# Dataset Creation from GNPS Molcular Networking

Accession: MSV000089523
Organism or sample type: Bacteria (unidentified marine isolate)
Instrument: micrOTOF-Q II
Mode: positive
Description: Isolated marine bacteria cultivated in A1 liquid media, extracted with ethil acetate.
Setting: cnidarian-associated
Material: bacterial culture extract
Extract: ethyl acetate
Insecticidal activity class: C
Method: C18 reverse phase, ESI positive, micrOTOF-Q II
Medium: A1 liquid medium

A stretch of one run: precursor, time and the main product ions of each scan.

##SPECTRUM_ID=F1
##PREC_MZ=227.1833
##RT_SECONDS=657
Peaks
86.090;19,
96.076;9,
97.060;5,
98.092;37,
103.051;6,
107.055;9,
111.112;6,
113.033;10,
114.090;100,
115.053;21,
133.064;5,
154.158;46,
155.161;14,
199.184;10

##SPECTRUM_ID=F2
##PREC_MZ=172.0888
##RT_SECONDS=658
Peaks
88.064;18,
91.052;25,
92.050;26,
95.084;21,
96.039;37,
101.040;20,
102.030;25,
103.052;100,
116.059;23,
128.073;16,
129.068;21,
145.073;23,
155.064;26,
157.062;21

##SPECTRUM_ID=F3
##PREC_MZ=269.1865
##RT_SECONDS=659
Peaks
93.051;5,
94.062;6,
104.050;5,
105.035;5,
108.074;6,
121.073;18,
122.080;19,
123.088;5,
134.081;7,
135.081;4,
147.087;6,
251.173;9,
253.098;4,
269.184;100

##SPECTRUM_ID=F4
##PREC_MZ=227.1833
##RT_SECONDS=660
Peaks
86.091;8,
96.072;6,
97.065;9,
98.093;42,
107.056;11,
109.075;6,
110.106;5,
112.103;4,
113.034;16,
114.090;100,
126.087;8,
133.075;4,
154.162;26,
182.143;4

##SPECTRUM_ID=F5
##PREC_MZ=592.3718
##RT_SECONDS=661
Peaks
136.075;17,
277.150;13,
281.149;41,
282.156;5,
312.226;45,
313.229;9,
376.217;6,
394.234;22,
395.233;9,
447.296;14,
448.295;5,
475.289;25,
476.288;5,
592.368;100

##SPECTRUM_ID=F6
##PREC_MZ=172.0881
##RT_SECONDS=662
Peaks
96.046;100,
97.134;14,
100.072;30,
102.034;29,
103.047;10,
104.053;30,
117.060;85,
118.064;19,
126.028;20,
127.090;50,
128.058;32,
128.939;10,
130.065;25,
147.094;34

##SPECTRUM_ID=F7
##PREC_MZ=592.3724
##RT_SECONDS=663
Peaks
136.074;22,
277.154;9,
281.149;41,
312.226;45,
313.233;8,
376.225;5,
394.233;26,
395.238;6,
447.298;13,
448.300;5,
475.289;19,
476.288;5,
493.302;5,
592.369;100

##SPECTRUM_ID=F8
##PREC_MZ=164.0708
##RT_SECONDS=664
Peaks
92.040;56,
96.040;51,
103.047;38,
105.064;100,
144.967;5

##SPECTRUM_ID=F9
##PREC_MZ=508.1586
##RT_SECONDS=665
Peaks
102.029;3,
113.060;2,
130.065;3,
262.000;6,
361.066;4,
378.093;100,
379.096;25,
380.086;9,
388.079;3,
490.146;28,
491.143;12,
492.149;4,
506.164;5,
508.166;3

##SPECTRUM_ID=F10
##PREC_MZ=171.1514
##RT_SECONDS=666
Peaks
74.021;2,
89.068;100,
90.067;27,
122.054;17,
171.148;33

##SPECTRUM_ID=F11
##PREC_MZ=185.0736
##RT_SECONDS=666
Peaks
102.045;28,
103.051;77,
109.094;7,
113.041;57,
114.035;73,
115.054;30,
118.062;10,
130.063;60,
131.067;10,
139.048;10,
140.048;100,
141.055;16,
167.057;12,
185.076;12

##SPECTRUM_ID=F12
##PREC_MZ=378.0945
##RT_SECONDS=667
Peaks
95.080;56,
107.058;65,
118.066;61,
131.036;58,
272.189;64,
284.100;81,
297.133;73,
301.082;58,
314.084;89,
341.129;56,
345.135;80,
346.166;56,
358.106;100,
361.154;87

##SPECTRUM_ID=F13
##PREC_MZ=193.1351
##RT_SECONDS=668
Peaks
89.038;17,
102.041;46,
103.050;100,
104.051;22,
106.061;27,
107.058;36,
115.059;24,
116.049;39,
121.005;32,
122.064;16,
129.078;18,
130.063;49,
136.089;16,
174.041;19

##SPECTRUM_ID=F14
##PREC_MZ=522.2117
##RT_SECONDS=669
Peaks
91.049;8,
121.064;11,
137.058;14,
305.084;6,
337.109;26,
355.118;43,
356.121;19,
368.147;39,
369.151;14,
380.142;8,
385.120;6,
504.191;41,
505.203;11,
522.211;100

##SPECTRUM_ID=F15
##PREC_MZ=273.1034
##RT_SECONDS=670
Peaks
103.052;3,
105.061;1,
110.061;1,
115.050;2,
116.045;3,
129.052;2,
131.064;2,
253.096;2,
254.081;2,
255.091;8,
256.099;11,
257.098;6,
271.089;7,
273.103;100

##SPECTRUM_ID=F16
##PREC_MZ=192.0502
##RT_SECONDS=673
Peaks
89.036;9,
96.041;15,
102.043;89,
103.052;100,
106.058;13,
107.049;47,
108.059;15,
129.060;53,
130.064;34,
131.065;10,
147.090;12,
173.025;28,
174.042;52,
176.034;14

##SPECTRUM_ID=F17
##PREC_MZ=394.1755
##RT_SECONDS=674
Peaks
95.050;32,
115.077;16,
121.049;17,
130.061;19,
266.120;19,
273.119;16,
282.117;100,
283.129;30,
294.128;33,
295.125;30,
321.098;17,
376.153;75,
377.157;40,
378.165;19

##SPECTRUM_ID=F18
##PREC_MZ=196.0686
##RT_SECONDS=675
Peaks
81.064;30,
89.036;24,
94.056;100,
95.075;51,
97.038;28,
105.073;29,
107.077;38,
108.078;60,
111.045;24,
118.073;24,
121.076;52,
123.041;24,
135.092;27,
156.121;27

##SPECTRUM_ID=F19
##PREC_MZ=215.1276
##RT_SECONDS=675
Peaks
91.048;4,
95.058;4,
103.049;7,
104.046;7,
107.050;100,
108.064;35,
109.075;40,
115.051;13,
116.053;11,
117.055;8,
118.062;2,
128.052;2,
130.064;4,
172.092;3

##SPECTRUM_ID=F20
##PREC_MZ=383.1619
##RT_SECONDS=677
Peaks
109.078;8,
123.075;6,
132.085;6,
264.103;6,
267.133;7,
268.120;7,
270.056;8,
293.105;6,
311.091;5,
323.132;6,
365.150;24,
366.165;15,
381.191;11,
383.167;100

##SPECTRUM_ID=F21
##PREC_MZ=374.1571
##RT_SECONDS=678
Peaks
103.048;24,
110.060;13,
117.032;100,
121.058;14,
145.027;26,
158.072;14,
177.052;41,
285.136;13,
325.113;17,
329.133;13,
337.167;14,
356.106;18,
358.128;15,
372.157;20

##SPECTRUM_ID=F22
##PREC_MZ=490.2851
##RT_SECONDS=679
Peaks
103.052;11,
105.067;12,
114.037;7,
114.092;8,
118.068;5,
120.079;69,
121.084;15,
261.159;100,
262.160;32,
315.183;5,
444.241;4,
474.183;5,
488.210;5,
490.279;78

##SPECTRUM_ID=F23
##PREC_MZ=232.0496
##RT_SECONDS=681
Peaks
91.046;13,
102.040;17,
103.053;41,
105.039;13,
112.070;12,
115.051;100,
116.059;32,
117.074;29,
121.067;24,
128.054;19,
129.051;16,
130.052;32,
131.076;14,
146.059;23

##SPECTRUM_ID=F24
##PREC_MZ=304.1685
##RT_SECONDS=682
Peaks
93.070;22,
96.075;34,
98.044;24,
103.050;51,
110.054;20,
113.109;100,
117.057;35,
119.070;28,
120.041;52,
121.078;21,
132.044;35,
141.100;26,
262.165;31,
302.080;20

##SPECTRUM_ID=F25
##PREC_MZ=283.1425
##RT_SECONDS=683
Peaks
103.049;18,
114.041;14,
115.096;14,
121.044;25,
129.051;14,
130.060;100,
143.061;17,
156.071;16,
222.107;18,
264.141;22,
266.151;25,
277.130;18,
281.064;20,
281.175;18

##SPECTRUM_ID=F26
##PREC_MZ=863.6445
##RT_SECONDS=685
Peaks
414.335;100,
415.338;59,
416.340;12,
492.192;2

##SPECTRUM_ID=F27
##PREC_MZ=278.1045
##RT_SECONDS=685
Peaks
100.110;77,
103.057;70,
104.055;45,
107.072;34,
129.054;100,
142.149;33,
144.075;61,
147.078;33,
155.055;65,
260.094;37,
261.095;71,
262.098;48,
263.086;40,
276.156;68

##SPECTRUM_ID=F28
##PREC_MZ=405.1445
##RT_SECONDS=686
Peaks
105.055;2,
129.057;15,
133.051;8,
155.061;12,
259.082;5,
260.094;7,
278.106;100,
279.108;18

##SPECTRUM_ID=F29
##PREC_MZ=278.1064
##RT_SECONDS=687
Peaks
91.050;65,
100.110;31,
102.037;30,
103.056;58,
115.055;100,
116.052;30,
120.079;44,
121.045;61,
131.067;32,
260.093;39,
262.154;51,
263.075;45,
276.109;58,
278.105;80

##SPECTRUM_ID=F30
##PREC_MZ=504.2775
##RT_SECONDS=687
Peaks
107.079;5,
134.094;12,
136.106;8,
344.205;3,
378.105;4,
388.287;11,
389.297;6,
406.308;39,
407.313;10,
424.328;10,
486.294;4,
487.142;4,
502.222;7,
504.276;100

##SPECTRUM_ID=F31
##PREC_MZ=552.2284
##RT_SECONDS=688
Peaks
93.068;32,
137.060;59,
339.130;30,
344.130;35,
367.110;63,
368.139;33,
385.132;75,
398.158;100,
398.343;29,
399.145;39,
414.103;29,
438.198;51,
523.300;38,
550.245;42

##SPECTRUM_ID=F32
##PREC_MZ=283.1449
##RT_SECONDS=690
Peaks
95.073;12,
97.023;9,
99.051;9,
103.051;79,
109.006;10,
111.056;9,
113.033;11,
117.061;16,
123.068;18,
130.062;100,
131.069;13,
264.079;11,
265.087;9,
266.134;21

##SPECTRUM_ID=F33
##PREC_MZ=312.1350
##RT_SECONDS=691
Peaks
96.039;18,
123.085;18,
130.062;23,
266.128;20,
267.167;12,
269.109;20,
277.092;23,
282.107;12,
284.136;13,
293.092;70,
294.092;23,
295.103;100,
296.111;15,
310.145;25

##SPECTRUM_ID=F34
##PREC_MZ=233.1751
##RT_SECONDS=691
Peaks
91.056;31,
97.995;33,
99.035;51,
100.038;49,
104.052;100,
105.029;91,
117.072;44,
120.072;33,
128.065;81,
135.044;96,
141.060;43,
143.077;51,
161.091;47,
179.055;40

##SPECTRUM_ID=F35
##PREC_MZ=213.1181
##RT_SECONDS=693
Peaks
95.044;21,
96.075;15,
98.054;50,
101.020;66,
101.993;11,
109.047;13,
112.051;11,
115.054;100,
116.050;73,
127.039;39,
134.002;12,
136.015;14,
140.051;14,
169.047;12

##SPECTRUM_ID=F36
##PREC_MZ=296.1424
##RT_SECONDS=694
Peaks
91.048;27,
103.049;43,
108.075;28,
118.062;73,
138.059;27,
144.086;100,
253.112;27,
259.091;31,
268.149;68,
269.141;35,
270.108;45,
277.092;56,
279.102;39,
280.115;34

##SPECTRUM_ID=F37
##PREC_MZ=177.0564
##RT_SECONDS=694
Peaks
102.029;31,
103.049;39,
104.049;29,
106.055;36,
107.089;25,
108.071;30,
108.878;22,
109.064;100,
117.055;5,
120.079;26,
125.961;20,
132.045;35,
134.055;23

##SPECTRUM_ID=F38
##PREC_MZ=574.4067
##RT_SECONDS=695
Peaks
274.102;6,
288.114;5,
289.142;5,
313.063;6,
316.101;7,
319.109;5,
377.183;5,
424.068;6,
425.126;5,
443.167;6,
462.151;6,
472.150;5,
572.236;8,
574.402;100

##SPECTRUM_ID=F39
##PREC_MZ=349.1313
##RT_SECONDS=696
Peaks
104.050;38,
107.042;33,
108.061;34,
120.079;52,
123.034;61,
130.066;29,
132.042;47,
303.096;31,
304.154;29,
322.153;37,
330.128;49,
331.121;35,
332.129;100,
347.162;100

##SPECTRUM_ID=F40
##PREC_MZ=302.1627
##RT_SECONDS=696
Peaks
103.054;5,
111.058;3,
116.055;5,
122.107;2,
258.060;4,
260.159;2,
261.151;3,
268.110;2,
273.152;4,
274.101;2,
283.070;3,
288.034;2,
300.093;2,
302.160;100

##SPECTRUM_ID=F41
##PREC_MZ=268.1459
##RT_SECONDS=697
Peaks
94.045;18,
100.071;32,
103.051;100,
105.062;27,
107.054;20,
117.054;21,
118.062;19,
118.851;18,
120.076;16,
123.091;53,
131.039;18,
156.074;17,
161.131;17,
251.124;19

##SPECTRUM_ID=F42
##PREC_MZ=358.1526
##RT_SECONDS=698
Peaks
95.075;52,
124.069;54,
271.139;88,
276.100;73,
287.096;53,
297.108;69,
298.092;66,
299.115;54,
318.125;56,
325.078;55,
338.134;68,
341.131;70,
342.136;100,
356.189;97

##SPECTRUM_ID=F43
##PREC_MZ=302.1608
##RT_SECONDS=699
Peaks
91.055;1,
103.049;1,
105.070;1,
107.082;1,
116.050;4,
117.066;1,
130.064;1,
261.158;1,
271.096;1,
273.115;1,
285.088;1,
285.161;1,
286.160;1,
302.159;100

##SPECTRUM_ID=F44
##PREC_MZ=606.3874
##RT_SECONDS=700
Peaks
130.059;16,
273.114;8,
277.163;15,
295.162;54,
301.075;15,
312.227;48,
334.151;47,
379.116;8,
408.251;32,
409.250;8,
447.291;12,
475.290;11,
588.381;7,
606.385;100

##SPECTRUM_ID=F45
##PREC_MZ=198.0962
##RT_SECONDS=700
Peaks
95.044;27,
98.058;27,
103.054;56,
107.040;29,
109.079;46,
110.979;28,
115.064;26,
116.038;25,
117.066;63,
118.061;65,
128.050;49,
130.070;100,
142.062;26,
172.017;33

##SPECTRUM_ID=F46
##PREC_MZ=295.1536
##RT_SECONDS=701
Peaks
103.053;35,
106.072;24,
113.036;23,
115.056;24,
120.079;100,
121.080;40,
130.064;15,
134.052;17,
250.081;25,
267.141;55,
268.155;26,
275.092;23,
281.139;19,
293.127;31

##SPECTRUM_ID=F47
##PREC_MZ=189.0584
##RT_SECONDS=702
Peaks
92.020;4,
96.085;4,
105.031;100,
106.041;9,
108.051;4,
114.022;4,
115.053;26,
118.041;6,
120.082;4,
139.035;4,
143.071;5,
145.068;4,
161.059;24,
187.083;4

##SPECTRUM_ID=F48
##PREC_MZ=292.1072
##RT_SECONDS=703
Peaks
103.057;5,
104.050;9,
105.060;7,
116.063;7,
117.063;7,
118.060;12,
120.047;20,
132.044;15,
264.117;23,
265.106;6,
273.127;6,
274.099;42,
275.105;9,
292.107;100

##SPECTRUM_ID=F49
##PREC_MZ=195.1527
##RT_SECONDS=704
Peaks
93.048;23,
94.059;34,
95.047;17,
98.056;36,
105.051;18,
106.059;25,
107.057;36,
109.063;15,
121.071;100,
134.081;37,
135.088;21,
148.103;18,
149.101;15,
153.099;30

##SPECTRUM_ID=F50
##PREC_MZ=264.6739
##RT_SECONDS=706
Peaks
81.065;19,
95.047;15,
96.044;19,
105.032;43,
116.050;16,
129.052;15,
141.061;17,
249.132;55,
250.055;15,
250.141;17,
251.153;19,
257.165;100,
258.714;22,
263.087;36

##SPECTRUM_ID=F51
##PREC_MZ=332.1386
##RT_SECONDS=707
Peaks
97.037;8,
103.055;12,
108.051;8,
109.077;5,
118.088;6,
120.079;8,
130.062;100,
131.067;8,
261.127;7,
300.114;7,
314.221;8,
316.225;7,
317.124;6,
330.142;10

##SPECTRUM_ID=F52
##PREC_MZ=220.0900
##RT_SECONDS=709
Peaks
99.020;8,
102.045;6,
103.019;95,
105.033;48,
106.031;9,
115.050;18,
116.053;6,
118.066;100,
120.073;12,
128.056;11,
129.068;17,
130.065;17,
132.099;6,
146.053;6

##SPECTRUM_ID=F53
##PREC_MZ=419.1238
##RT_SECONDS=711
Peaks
130.061;7,
143.075;4,
154.066;4,
252.107;4,
254.082;4,
266.085;4,
282.075;67,
283.082;100,
284.089;9,
290.068;4,
340.082;4,
401.124;6,
417.343;11,
419.125;55

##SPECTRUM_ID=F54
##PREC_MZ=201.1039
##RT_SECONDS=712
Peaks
89.041;15,
91.050;74,
103.050;100,
104.053;19,
105.066;78,
107.051;66,
115.053;38,
117.049;24,
119.045;28,
120.042;68,
121.046;20,
132.050;40,
145.087;19,
201.106;34

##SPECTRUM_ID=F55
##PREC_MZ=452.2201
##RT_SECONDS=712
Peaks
98.096;12,
103.048;8,
123.114;8,
269.138;8,
285.123;100,
286.122;37,
289.163;7,
293.090;10,
323.093;8,
409.200;7,
414.333;28,
416.353;12,
419.097;8,
450.308;84

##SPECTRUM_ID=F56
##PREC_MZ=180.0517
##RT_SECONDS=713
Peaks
91.044;46,
96.068;46,
102.047;42,
105.066;100,
109.005;73,
118.063;37,
119.072;40,
119.997;41,
120.074;36,
121.060;38,
123.046;69,
135.018;42,
136.025;35,
166.035;36

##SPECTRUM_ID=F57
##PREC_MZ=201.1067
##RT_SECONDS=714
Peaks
91.052;65,
103.054;55,
104.058;20,
105.062;65,
107.046;87,
115.053;62,
116.045;40,
118.036;39,
119.042;64,
120.042;100,
121.043;19,
131.058;29,
132.045;30,
133.066;18

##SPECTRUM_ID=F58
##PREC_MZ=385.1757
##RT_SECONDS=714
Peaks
93.070;2,
255.102;1,
271.090;1,
297.220;1,
301.117;2,
305.120;2,
355.190;2,
357.187;1,
366.190;1,
367.166;3,
368.178;1,
369.146;1,
383.210;4,
385.174;100

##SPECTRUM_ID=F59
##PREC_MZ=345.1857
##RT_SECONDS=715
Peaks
97.062;24,
101.013;29,
106.090;26,
111.071;25,
269.080;27,
275.214;29,
296.085;30,
301.136;28,
307.072;80,
313.051;28,
325.104;27,
329.117;51,
330.178;29,
343.147;100

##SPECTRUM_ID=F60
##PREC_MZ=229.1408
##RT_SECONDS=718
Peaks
94.060;5,
95.058;7,
96.064;4,
103.053;2,
105.033;5,
107.049;100,
108.056;12,
121.073;49,
122.081;60,
123.090;28,
124.091;5,
135.095;3

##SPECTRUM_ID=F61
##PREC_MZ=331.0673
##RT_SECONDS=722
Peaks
91.051;17,
105.065;29,
106.070;15,
118.064;40,
132.078;18,
275.144;27,
286.128;21,
301.166;20,
314.173;18,
315.078;17,
315.216;18,
316.120;16,
329.223;29,
331.067;100

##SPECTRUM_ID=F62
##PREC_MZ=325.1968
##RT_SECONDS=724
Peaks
91.048;43,
96.072;44,
109.051;53,
136.020;45,
244.080;51,
262.087;46,
274.154;64,
280.107;59,
290.152;55,
294.072;95,
295.130;47,
307.134;48,
309.198;48,
323.193;100

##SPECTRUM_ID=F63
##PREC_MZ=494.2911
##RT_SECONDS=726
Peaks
105.067;2,
109.100;5,
253.188;2,
297.149;1,
301.111;1,
378.314;6,
396.325;26,
397.327;5,
398.321;2,
414.329;7,
415.333;3,
432.130;1,
492.208;2,
494.289;100

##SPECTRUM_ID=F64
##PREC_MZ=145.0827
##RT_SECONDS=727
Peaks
112.014;96,
113.027;100,
114.028;34,
126.030;29

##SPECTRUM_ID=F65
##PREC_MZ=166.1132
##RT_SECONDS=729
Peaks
93.052;89,
94.059;40,
106.064;47,
115.052;100,
116.053;15,
117.055;23,
118.060;24,
119.070;30,
126.049;20,
128.059;23,
134.093;28,
138.080;18,
139.053;26,
140.051;18

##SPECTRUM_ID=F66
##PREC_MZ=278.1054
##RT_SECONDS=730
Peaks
94.060;71,
95.064;38,
102.040;61,
109.059;33,
116.068;34,
117.069;43,
128.036;30,
144.082;51,
155.070;47,
259.137;38,
261.079;43,
276.052;31,
276.225;38,
278.101;100

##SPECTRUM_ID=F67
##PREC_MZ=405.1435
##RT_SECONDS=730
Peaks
105.056;2,
129.055;16,
133.051;6,
155.061;6,
259.088;4,
260.093;6,
278.105;100,
279.107;22,
403.236;2

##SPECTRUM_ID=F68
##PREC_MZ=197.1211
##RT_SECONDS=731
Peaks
91.054;20,
93.061;18,
95.082;51,
97.066;21,
98.053;36,
99.042;100,
105.032;20,
109.053;21,
119.073;17,
123.112;29,
125.064;16,
130.086;18,
141.082;20,
157.077;19

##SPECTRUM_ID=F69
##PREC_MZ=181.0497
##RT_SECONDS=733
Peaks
89.013;44,
91.046;45,
95.062;43,
106.064;55,
107.077;61,
108.051;44,
117.066;35,
120.078;43,
121.065;100,
124.154;39,
135.091;34,
137.042;48,
139.083;36,
156.093;33

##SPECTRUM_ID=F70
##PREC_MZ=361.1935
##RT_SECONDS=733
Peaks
118.062;2,
132.090;3,
260.102;2,
261.128;6,
268.090;2,
303.148;4,
317.148;4,
318.133;8,
331.149;16,
332.147;4,
333.182;5,
345.177;10,
346.177;3,
361.192;100

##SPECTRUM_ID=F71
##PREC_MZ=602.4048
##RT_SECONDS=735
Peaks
98.090;5,
282.101;4,
317.122;4,
325.195;7,
331.218;7,
343.169;3,
373.221;11,
375.229;4,
398.339;10,
412.039;3,
586.176;5,
599.301;5,
600.270;4,
602.399;100

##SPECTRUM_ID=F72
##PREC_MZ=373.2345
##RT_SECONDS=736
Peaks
103.053;11,
113.041;7,
275.171;8,
301.146;9,
315.188;15,
331.218;11,
339.189;22,
340.192;24,
343.201;8,
355.228;17,
356.261;8,
357.200;100,
358.201;54,
371.167;9

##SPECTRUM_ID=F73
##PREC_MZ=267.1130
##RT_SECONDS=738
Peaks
91.046;64,
103.044;21,
105.033;47,
105.068;39,
107.075;29,
109.050;35,
114.035;43,
115.053;57,
130.058;24,
137.096;30,
165.075;30,
220.071;27,
251.102;28,
265.168;100

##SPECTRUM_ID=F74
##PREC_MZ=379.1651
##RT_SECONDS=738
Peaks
104.052;35,
109.057;33,
126.054;29,
135.078;34,
260.078;46,
304.118;36,
305.145;36,
317.114;37,
331.139;32,
333.152;37,
343.195;35,
361.165;100,
362.194;32,
377.121;99

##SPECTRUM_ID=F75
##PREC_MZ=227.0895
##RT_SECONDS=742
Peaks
91.048;26,
102.044;58,
103.051;37,
109.074;33,
127.057;59,
128.049;100,
129.047;73,
130.057;54,
140.047;70,
141.054;55,
146.061;40,
154.062;80,
155.060;31,
156.062;38

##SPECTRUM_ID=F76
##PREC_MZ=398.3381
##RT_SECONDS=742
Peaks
96.077;2,
98.093;10,
117.071;2,
267.112;9,
309.106;3,
338.106;2,
340.663;2,
343.179;2,
379.163;11,
380.168;5,
382.159;2,
396.324;31,
396.468;2,
398.336;100

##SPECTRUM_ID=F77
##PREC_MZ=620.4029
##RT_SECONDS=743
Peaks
136.071;37,
265.081;41,
295.165;100,
297.154;37,
326.239;60,
331.230;42,
345.153;42,
362.101;37,
363.105;35,
389.200;60,
408.238;76,
488.167;55,
604.240;36,
618.253;81

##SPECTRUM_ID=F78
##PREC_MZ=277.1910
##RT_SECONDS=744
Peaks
102.031;5,
104.044;23,
105.060;6,
119.067;3,
120.063;2,
129.039;8,
130.035;13,
132.040;2,
147.055;9,
203.113;3,
258.119;3,
259.175;12,
275.155;2,
277.189;100

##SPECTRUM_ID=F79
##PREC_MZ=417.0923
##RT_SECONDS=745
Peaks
271.081;22,
272.096;25,
276.086;12,
283.086;14,
289.100;15,
299.084;19,
300.090;12,
315.111;20,
316.090;21,
337.120;51,
356.072;15,
399.337;13,
414.344;29,
415.337;100

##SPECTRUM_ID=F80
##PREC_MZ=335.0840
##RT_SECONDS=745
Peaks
103.050;41,
110.061;72,
116.052;39,
120.047;25,
130.061;100,
256.083;25,
288.137;26,
301.079;27,
303.164;24,
317.124;27,
318.129;29,
319.037;30,
333.142;41,
333.222;34

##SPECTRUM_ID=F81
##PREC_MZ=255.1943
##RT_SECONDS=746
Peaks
107.057;52,
109.021;66,
109.098;56,
115.049;39,
119.089;37,
121.057;59,
122.063;100,
125.089;54,
128.055;53,
130.140;37,
169.075;39,
234.174;44,
235.177;34,
253.195;25

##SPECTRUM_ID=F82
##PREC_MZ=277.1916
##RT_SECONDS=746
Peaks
102.031;1,
104.047;42,
105.052;4,
119.058;2,
120.043;6,
129.043;11,
130.034;13,
130.157;2,
147.056;28,
148.058;3,
203.120;7,
259.180;11,
260.187;3,
277.190;100

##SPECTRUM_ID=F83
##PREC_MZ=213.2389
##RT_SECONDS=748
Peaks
91.049;29,
97.101;22,
98.062;29,
101.107;69,
102.128;21,
105.070;27,
114.093;41,
115.058;54,
130.159;100,
131.158;33,
134.090;22,
154.076;20,
162.124;22,
213.242;68

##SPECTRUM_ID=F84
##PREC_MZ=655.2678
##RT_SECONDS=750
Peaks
280.075;7,
282.090;15,
291.062;11,
313.115;12,
321.075;25,
323.089;67,
324.096;17,
488.169;100,
489.167;49,
490.182;48,
491.185;11,
518.177;68,
519.180;27,
655.263;40

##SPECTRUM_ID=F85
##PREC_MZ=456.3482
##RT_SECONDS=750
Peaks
98.091;10,
115.050;2,
118.056;2,
292.120;2,
307.166;2,
333.192;10,
334.195;4,
396.325;24,
397.327;10,
398.335;3,
419.157;2,
439.104;2,
454.256;4,
456.343;100

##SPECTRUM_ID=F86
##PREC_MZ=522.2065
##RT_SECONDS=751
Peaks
109.066;28,
176.095;26,
270.091;38,
296.141;33,
311.137;32,
319.164;25,
330.128;50,
341.143;38,
359.134;24,
378.144;26,
386.148;43,
504.255;30,
506.204;28,
520.201;100

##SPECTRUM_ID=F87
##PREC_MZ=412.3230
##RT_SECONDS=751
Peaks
98.092;16,
105.032;2,
264.081;2,
274.072;3,
326.252;2,
354.265;2,
382.295;2,
383.158;3,
393.300;3,
394.140;3,
396.272;3,
397.165;2,
410.303;27,
412.319;100

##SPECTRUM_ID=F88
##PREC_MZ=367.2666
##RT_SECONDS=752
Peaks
117.079;66,
133.104;68,
136.071;60,
143.030;67,
263.089;77,
287.112;80,
288.148;64,
306.125;57,
308.181;76,
309.089;100,
347.146;67,
348.127;77,
350.091;57,
352.126;52

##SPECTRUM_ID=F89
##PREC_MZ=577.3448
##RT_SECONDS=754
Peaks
110.075;16,
122.068;12,
123.074;14,
277.200;21,
281.108;28,
283.119;14,
296.085;13,
331.190;12,
441.146;11,
443.205;13,
559.327;100,
560.329;57,
561.336;15,
562.327;20

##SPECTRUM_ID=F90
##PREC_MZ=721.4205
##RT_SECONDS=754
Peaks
284.152;71,
285.118;65,
297.104;72,
303.120;61,
304.119;100,
354.179;72,
355.148;63,
371.182;71,
384.211;62,
385.146;64,
397.173;88,
418.167;69,
493.272;72,
719.316;62

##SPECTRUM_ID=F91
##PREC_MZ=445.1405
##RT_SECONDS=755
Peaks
143.073;2,
264.069;5,
292.062;4,
293.070;10,
294.073;4,
308.091;100,
309.094;24,
310.101;4,
316.078;5,
443.324;2,
445.144;7
